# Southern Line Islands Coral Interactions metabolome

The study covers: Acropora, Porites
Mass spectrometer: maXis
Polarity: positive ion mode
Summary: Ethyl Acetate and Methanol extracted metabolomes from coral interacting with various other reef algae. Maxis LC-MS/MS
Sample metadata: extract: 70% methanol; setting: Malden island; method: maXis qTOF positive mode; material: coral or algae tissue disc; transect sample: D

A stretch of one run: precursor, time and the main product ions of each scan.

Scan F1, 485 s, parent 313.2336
93.0706 / 33%
99.0455 / 100%
100.0516 / 33%
113.0587 / 33%
124.1247 / 37%
127.0396 / 41%
137.0974 / 67%
139.0063 / 60%
143.0734 / 32%
154.0833 / 37%
180.0792 / 34%
181.0439 / 33%
181.1563 / 33%
182.0952 / 40%
184.0745 / 35%
195.0677 / 31%
196.1449 / 36%
213.0664 / 32%
213.1042 / 36%
223.1091 / 36%
229.0945 / 41%
236.0910 / 47%
253.0901 / 36%
253.1407 / 35%
257.1146 / 37%
265.1550 / 32%
283.1290 / 33%
284.1413 / 34%

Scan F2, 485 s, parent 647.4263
121.0573 / 9%
133.0840 / 9%
141.0948 / 10%
157.1072 / 11%
266.0373 / 9%
279.1278 / 9%
307.1373 / 9%
310.1725 / 10%
318.1805 / 9%
333.2746 / 10%
335.2161 / 33%
336.2228 / 13%
337.1924 / 16%
343.1951 / 100%
344.1945 / 42%
345.1683 / 10%
349.2061 / 10%
349.2267 / 16%
361.2076 / 53%
362.2066 / 18%
400.4573 / 11%
405.1949 / 12%
405.7761 / 9%
430.3078 / 10%
490.3411 / 10%
500.2452 / 9%
645.4306 / 10%
645.4805 / 11%

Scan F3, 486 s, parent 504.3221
109.0652 / 29%
121.0660 / 29%
123.0450 / 29%
124.0848 / 35%
139.0726 / 26%
163.1464 / 30%
179.0696 / 29%
190.1219 / 29%
223.0824 / 30%
237.1038 / 27%
250.1162 / 29%
254.1425 / 100%
263.1623 / 29%
275.9017 / 32%
277.1495 / 28%
299.0707 / 27%
332.2024 / 27%
335.2184 / 28%
361.2101 / 32%
375.1603 / 27%
392.2065 / 76%
417.4943 / 33%
445.3078 / 35%
501.3495 / 31%
501.3723 / 82%
502.3123 / 44%
502.3716 / 51%
504.3251 / 37%

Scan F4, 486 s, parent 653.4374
105.0680 / 21%
123.1178 / 19%
179.1474 / 23%
212.0653 / 19%
214.1660 / 22%
235.1683 / 22%
251.1686 / 25%
267.1246 / 19%
275.1584 / 22%
300.9116 / 21%
323.1876 / 49%
329.1333 / 21%
335.2181 / 52%
337.8709 / 20%
341.1164 / 22%
348.6938 / 28%
349.2116 / 100%
371.1630 / 21%
377.3300 / 19%
389.2022 / 19%
391.1600 / 21%
403.2686 / 21%
415.1819 / 19%
421.2523 / 28%
433.1613 / 24%
463.7909 / 22%
471.2366 / 20%
651.2368 / 35%

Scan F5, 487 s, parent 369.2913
104.8499 / 42%
109.1026 / 46%
123.0428 / 100%
125.1335 / 45%
127.0421 / 42%
133.0679 / 38%
135.1145 / 51%
141.0948 / 42%
142.0895 / 42%
147.1202 / 50%
151.1109 / 39%
157.0972 / 45%
175.1106 / 38%
193.0963 / 60%
219.1079 / 52%
221.0626 / 40%
231.0175 / 35%
278.9716 / 36%
289.1013 / 39%
309.1603 / 51%
313.1908 / 47%
323.1915 / 52%
337.2018 / 43%
339.2260 / 45%
340.1687 / 35%
350.1411 / 39%
350.2081 / 48%
367.1962 / 40%

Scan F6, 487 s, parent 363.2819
95.0860 / 25%
112.9973 / 21%
119.0846 / 20%
123.0838 / 18%
137.0928 / 21%
145.0586 / 19%
159.1193 / 21%
174.1401 / 20%
176.1181 / 19%
177.0889 / 20%
177.1445 / 19%
178.8093 / 19%
179.1440 / 100%
185.0100 / 20%
190.1620 / 23%
204.0644 / 21%
249.0754 / 20%
257.1082 / 22%
275.1893 / 21%
307.2238 / 20%
311.1933 / 20%
319.1911 / 60%
320.2047 / 42%
337.2034 / 70%
347.1828 / 22%
360.2159 / 20%
361.2489 / 34%
361.2797 / 19%

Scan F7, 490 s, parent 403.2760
96.0588 / 53%
98.1337 / 50%
111.0445 / 41%
127.0061 / 40%
131.0368 / 52%
135.0473 / 52%
137.0950 / 44%
148.1915 / 49%
163.1142 / 51%
168.9836 / 42%
178.0326 / 49%
201.9883 / 45%
317.2227 / 47%
319.1882 / 50%
323.1413 / 45%
334.0839 / 42%
335.1543 / 59%
337.1503 / 50%
337.2085 / 100%
338.2118 / 44%
345.1939 / 49%
373.1465 / 52%
385.2712 / 83%
387.2176 / 45%
401.1024 / 43%
401.1901 / 60%
401.2950 / 58%
403.2766 / 94%

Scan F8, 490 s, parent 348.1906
123.0471 / 28%
123.0787 / 29%
125.0198 / 31%
133.1022 / 30%
149.1379 / 28%
165.0815 / 30%
175.1515 / 32%
179.1047 / 29%
217.0415 / 69%
219.1738 / 100%
220.1814 / 30%
221.1778 / 41%
259.2282 / 33%
261.1770 / 31%
263.1565 / 31%
265.0640 / 32%
265.2034 / 30%
279.0876 / 30%
283.1220 / 32%
285.0980 / 29%
286.3125 / 28%
289.1410 / 61%
298.1900 / 30%
302.2178 / 38%
315.1237 / 34%
323.2093 / 40%
335.1530 / 41%
348.1863 / 29%

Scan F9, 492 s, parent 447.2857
135.1190 / 28%
137.1067 / 30%
165.0892 / 37%
184.1177 / 29%
191.0715 / 40%
219.0577 / 31%
230.0896 / 29%
231.0628 / 32%
235.1499 / 35%
237.1532 / 31%
255.1491 / 35%
273.0822 / 29%
275.1549 / 29%
321.1980 / 30%
335.2451 / 37%
350.2787 / 32%
361.3120 / 29%
381.2836 / 31%
385.1174 / 34%
389.2177 / 34%
389.3150 / 30%
395.2565 / 35%
402.1875 / 39%
431.2867 / 31%
444.4539 / 32%
445.2853 / 100%
445.3260 / 66%
445.3643 / 56%

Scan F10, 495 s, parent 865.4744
177.0545 / 15%
243.0904 / 14%
277.7862 / 16%
280.1298 / 16%
293.0744 / 15%
371.2349 / 24%
393.2967 / 17%
403.2264 / 15%
403.3224 / 15%
410.2509 / 17%
423.2402 / 15%
462.2195 / 14%
462.3350 / 17%
477.4000 / 19%
486.1722 / 16%
494.1743 / 17%
509.2870 / 21%
510.5619 / 16%
517.0691 / 15%
517.3299 / 16%
553.2615 / 100%
554.2587 / 55%
555.2629 / 15%
585.3962 / 17%
598.3195 / 27%
603.1782 / 19%
605.0861 / 16%
613.3637 / 18%

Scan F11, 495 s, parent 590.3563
97.0798 / 69%
121.1011 / 60%
161.1368 / 77%
165.0920 / 67%
175.1344 / 71%
239.0792 / 62%
251.0899 / 64%
263.1270 / 70%
275.0859 / 78%
277.1976 / 81%
300.1182 / 67%
321.1591 / 73%
325.2131 / 89%
333.2482 / 63%
335.2568 / 64%
336.1904 / 64%
347.1830 / 64%
349.1922 / 77%
357.2569 / 67%
373.3471 / 67%
393.4388 / 67%
418.2228 / 63%
473.2863 / 64%
533.3038 / 63%
534.3339 / 64%
547.3008 / 62%
588.3657 / 88%
588.4489 / 100%

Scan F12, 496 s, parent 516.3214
119.0857 / 41%
145.1017 / 37%
162.9379 / 39%
175.1105 / 43%
178.0993 / 43%
202.1237 / 45%
221.1098 / 47%
248.1256 / 100%
249.1363 / 38%
266.1377 / 85%
293.1695 / 39%
303.2014 / 37%
319.2213 / 52%
335.2220 / 64%
336.2386 / 40%
344.2664 / 43%
358.2089 / 46%
386.1649 / 41%
404.2073 / 54%
419.3302 / 40%
429.3673 / 43%
443.3525 / 42%
447.2542 / 42%
454.3621 / 38%
456.3121 / 61%
484.2995 / 38%
513.3865 / 40%
514.3656 / 41%

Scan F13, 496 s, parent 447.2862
138.1364 / 23%
172.0112 / 31%
213.1273 / 34%
224.0882 / 23%
225.0904 / 31%
231.1293 / 34%
245.1145 / 31%
254.9012 / 32%
257.8937 / 23%
266.1670 / 25%
309.2826 / 26%
320.1644 / 24%
323.2058 / 27%
325.1445 / 23%
335.2192 / 100%
336.2169 / 38%
344.1852 / 24%
350.8227 / 30%
373.3082 / 24%
387.1785 / 24%
387.2775 / 43%
389.3058 / 23%
433.3144 / 23%
445.2232 / 25%
445.2841 / 39%
445.3398 / 35%
445.3601 / 26%
447.2917 / 95%

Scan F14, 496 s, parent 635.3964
66.0421 / 19%
163.1565 / 25%
221.1199 / 21%
255.1173 / 20%
293.1763 / 20%
321.1604 / 24%
321.2299 / 22%
321.2500 / 22%
325.1588 / 30%
362.2849 / 27%
376.1747 / 20%
398.1186 / 20%
424.2188 / 21%
433.3268 / 24%
500.1559 / 20%
530.2261 / 22%
537.4735 / 20%
547.3747 / 20%
550.2515 / 27%
551.2624 / 20%
552.2723 / 100%
559.2261 / 22%
576.5446 / 20%
579.2567 / 27%
581.2471 / 44%
619.2673 / 24%
633.3858 / 36%
633.4418 / 23%

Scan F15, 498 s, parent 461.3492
66.9347 / 39%
110.0693 / 29%
121.1026 / 32%
123.0403 / 32%
147.1225 / 31%
157.1046 / 29%
159.1167 / 29%
164.0806 / 33%
186.0971 / 31%
197.2418 / 38%
235.1315 / 32%
241.1668 / 39%
257.0633 / 29%
265.1094 / 45%
279.1143 / 29%
300.2281 / 31%
303.1666 / 29%
303.1943 / 37%
345.1939 / 39%
347.1751 / 29%
352.1734 / 31%
372.2360 / 35%
373.3469 / 91%
443.3482 / 42%
445.3746 / 33%
459.2326 / 37%
459.3435 / 100%
461.3558 / 87%

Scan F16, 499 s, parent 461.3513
107.0748 / 62%
150.0997 / 62%
151.0791 / 66%
155.0706 / 65%
165.0882 / 68%
196.1031 / 53%
219.2139 / 47%
249.1787 / 51%
299.1361 / 49%
307.1478 / 47%
309.1497 / 55%
320.9592 / 46%
333.2806 / 47%
351.1842 / 47%
364.1665 / 55%
377.2179 / 53%
391.2624 / 52%
393.1701 / 51%
403.3126 / 48%
406.3054 / 51%
414.3201 / 47%
416.2792 / 57%
435.8580 / 46%
443.3540 / 46%
459.2727 / 100%
459.3163 / 94%
459.3474 / 89%
461.3573 / 94%

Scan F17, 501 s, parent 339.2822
113.1178 / 27%
119.0922 / 26%
123.0449 / 31%
123.1155 / 25%
136.0831 / 33%
139.0055 / 39%
147.0308 / 34%
151.1525 / 31%
175.1131 / 27%
184.1203 / 33%
185.0667 / 24%
189.1422 / 28%
210.1103 / 26%
213.1650 / 31%
219.0871 / 31%
223.1238 / 32%
271.2926 / 26%
279.1576 / 35%
280.2160 / 30%
295.1955 / 39%
297.0878 / 26%
298.1866 / 26%
299.2220 / 26%
310.0530 / 25%
313.2067 / 51%
317.2082 / 26%
331.2162 / 100%
331.2560 / 47%

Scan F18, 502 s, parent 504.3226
82.9817 / 25%
89.0989 / 29%
107.0459 / 24%
118.1254 / 24%
133.1022 / 25%
216.0954 / 38%
225.1500 / 26%
236.1295 / 36%
237.1102 / 25%
254.1359 / 49%
276.1230 / 24%
277.0963 / 27%
279.0877 / 25%
293.1470 / 26%
305.1816 / 25%
332.1799 / 39%
364.1587 / 25%
376.2904 / 24%
388.2495 / 35%
390.1802 / 33%
442.2938 / 26%
443.3053 / 29%
444.3117 / 100%
445.2898 / 33%
500.1024 / 24%
501.3870 / 87%
502.3401 / 33%
502.3926 / 43%

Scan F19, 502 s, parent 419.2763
110.1006 / 35%
123.1155 / 37%
125.0221 / 37%
125.1000 / 38%
148.0462 / 35%
158.0865 / 46%
167.0436 / 37%
189.0163 / 35%
193.0795 / 36%
196.8618 / 39%
213.1534 / 39%
216.1510 / 47%
237.1035 / 36%
239.1496 / 35%
240.1756 / 45%
244.0654 / 37%
253.1785 / 39%
267.1159 / 45%
293.1367 / 76%
313.2051 / 50%
331.2115 / 53%
334.2549 / 36%
358.2540 / 40%
375.2564 / 41%
417.2590 / 40%
417.3095 / 59%
417.3372 / 53%
419.2746 / 100%

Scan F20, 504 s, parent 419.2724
105.0374 / 33%
134.0615 / 26%
146.1152 / 23%
149.0227 / 22%
155.1078 / 22%
164.0832 / 24%
168.0768 / 30%
195.0954 / 26%
224.0674 / 30%
233.1612 / 24%
273.1810 / 29%
277.1494 / 26%
287.0270 / 24%
306.8618 / 26%
311.2459 / 25%
313.2037 / 24%
313.2471 / 22%
323.2846 / 32%
331.2194 / 28%
348.1736 / 27%
359.2177 / 24%
359.2645 / 43%
361.1948 / 26%
374.2433 / 25%
375.1140 / 26%
417.2267 / 24%
417.2903 / 42%
419.2730 / 100%

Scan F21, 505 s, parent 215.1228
97.9682 / 29%
109.1016 / 100%
121.1515 / 5%
131.0347 / 45%

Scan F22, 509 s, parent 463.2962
96.0900 / 21%
108.0800 / 20%
121.0615 / 22%
123.1199 / 20%
177.0913 / 20%
178.0966 / 25%
180.1049 / 21%
181.0812 / 21%
187.1081 / 21%
190.1152 / 22%
196.0723 / 22%
204.1894 / 21%
213.1185 / 21%
239.0558 / 26%
250.1915 / 21%
251.1195 / 22%
319.1999 / 21%
350.1722 / 22%
351.1775 / 39%
352.1738 / 35%
373.3411 / 31%
381.1669 / 21%
443.3529 / 28%
444.3377 / 24%
445.2990 / 23%
461.2641 / 35%
461.3609 / 28%
463.2969 / 100%

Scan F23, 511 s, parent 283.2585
46.0496 / 75%
54.0756 / 64%
88.0724 / 62%
95.0879 / 53%
102.0898 / 100%
107.0829 / 61%
109.1004 / 51%
111.1179 / 74%
112.1441 / 72%
116.1073 / 58%
117.0722 / 45%
121.0986 / 66%
123.1178 / 64%
130.1198 / 61%
132.0916 / 45%
133.1046 / 55%
138.0966 / 47%
139.0760 / 57%
139.1135 / 61%
149.1428 / 62%
154.1178 / 53%
183.1175 / 57%
189.1614 / 59%
200.2018 / 68%
214.2271 / 62%
241.1174 / 46%
266.1508 / 47%
281.2799 / 50%

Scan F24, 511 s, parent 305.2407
155.9865 / 41%
162.1538 / 47%
166.1573 / 40%
171.0988 / 44%
172.0922 / 43%
172.1287 / 37%
175.1579 / 34%
178.0249 / 43%
178.1048 / 100%
189.1094 / 45%
191.1045 / 36%
192.0825 / 56%
193.0878 / 36%
195.0648 / 34%
207.1322 / 47%
218.1602 / 34%
219.1313 / 43%
242.0981 / 44%
247.1629 / 40%
254.0915 / 36%
259.1353 / 45%
262.1816 / 48%
276.1794 / 55%
302.1660 / 36%
303.1146 / 36%
303.1386 / 92%
303.1624 / 81%
303.2187 / 42%

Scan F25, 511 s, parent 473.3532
107.0871 / 84%
123.0825 / 78%
124.0825 / 77%
133.1069 / 75%
135.0068 / 83%
174.1085 / 78%
174.1269 / 80%
178.1027 / 77%
183.0013 / 66%
206.0968 / 75%
220.0929 / 75%
221.0802 / 84%
236.2071 / 81%
248.1934 / 83%
261.1410 / 81%
279.0977 / 80%
283.0384 / 69%
291.1232 / 69%
301.0012 / 66%
307.1566 / 66%
361.1494 / 100%
375.2581 / 81%
403.3219 / 89%
414.2795 / 69%
457.3287 / 73%
458.2438 / 70%
462.2703 / 95%
471.3423 / 81%

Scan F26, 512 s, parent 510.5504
121.1024 / 52%
125.0956 / 43%
143.1092 / 44%
153.0918 / 41%
163.1134 / 51%
187.0977 / 50%
195.1344 / 44%
221.0981 / 43%
255.2764 / 41%
258.2782 / 47%
268.2950 / 46%
270.3037 / 49%
282.3089 / 48%
283.1022 / 42%
317.8149 / 42%
325.2739 / 46%
341.2157 / 50%
356.0990 / 43%
377.2373 / 64%
387.2845 / 43%
389.2572 / 47%
445.3498 / 42%
469.1600 / 49%
492.5428 / 66%
503.8709 / 47%
507.3241 / 90%
508.3187 / 47%
508.5460 / 100%

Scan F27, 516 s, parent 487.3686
137.0553 / 21%
160.9900 / 21%
178.1019 / 26%
179.0620 / 23%
179.0940 / 25%
193.1237 / 23%
195.1008 / 24%
233.1124 / 21%
245.0427 / 26%
247.1627 / 31%
255.0949 / 24%
255.1331 / 21%
275.1581 / 24%
291.0908 / 22%
305.2216 / 26%
317.2471 / 21%
324.7784 / 31%
371.2650 / 23%
401.3854 / 22%
402.2152 / 22%
429.1768 / 24%
429.2140 / 28%
430.3363 / 25%
465.2232 / 25%
485.2078 / 23%
485.3274 / 34%
485.3801 / 64%
487.3727 / 100%

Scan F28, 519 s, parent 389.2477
107.0891 / 20%
136.1133 / 16%
140.9600 / 14%
149.0221 / 41%
149.0456 / 16%
149.0699 / 15%
166.9999 / 15%
169.1700 / 13%
175.0341 / 13%
176.9457 / 19%
179.1420 / 15%
203.0364 / 14%
209.0932 / 18%
217.0943 / 13%
223.1030 / 16%
231.8500 / 13%
233.1185 / 13%
240.1695 / 13%
242.0671 / 16%
255.1268 / 13%
315.2156 / 14%
333.2805 / 14%
336.0476 / 21%
347.2196 / 19%
365.2364 / 15%
387.2346 / 29%
387.3312 / 20%
389.2519 / 100%

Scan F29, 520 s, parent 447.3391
128.9718 / 46%
129.0916 / 41%
139.1088 / 35%
155.1053 / 35%
179.0694 / 44%
200.0835 / 39%
220.0663 / 36%
225.1142 / 35%
229.1185 / 35%
235.1285 / 39%
237.1440 / 42%
277.1422 / 36%
278.1807 / 39%
285.0275 / 39%
292.1276 / 42%
314.3575 / 37%
322.2190 / 40%
325.1301 / 36%
331.1800 / 38%
359.2191 / 41%
359.2541 / 40%
368.2493 / 39%
374.8210 / 38%
376.2480 / 36%
387.2803 / 84%
445.2511 / 45%
445.2829 / 39%
445.3330 / 100%

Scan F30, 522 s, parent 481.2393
105.0721 / 72%
109.0999 / 100%
123.1179 / 56%
151.1134 / 65%
165.0945 / 83%
178.0516 / 53%
179.0676 / 74%
181.1644 / 67%
191.0798 / 64%
194.0877 / 53%
196.1394 / 62%
203.1358 / 54%
225.1413 / 54%
251.1151 / 64%
275.0768 / 57%
276.0903 / 64%
285.0277 / 56%
292.2605 / 64%
301.3641 / 56%
329.1334 / 75%
335.1911 / 88%
359.2571 / 56%
367.1810 / 57%
392.7599 / 78%
426.1916 / 65%
465.5243 / 61%
478.4500 / 60%
479.2780 / 68%
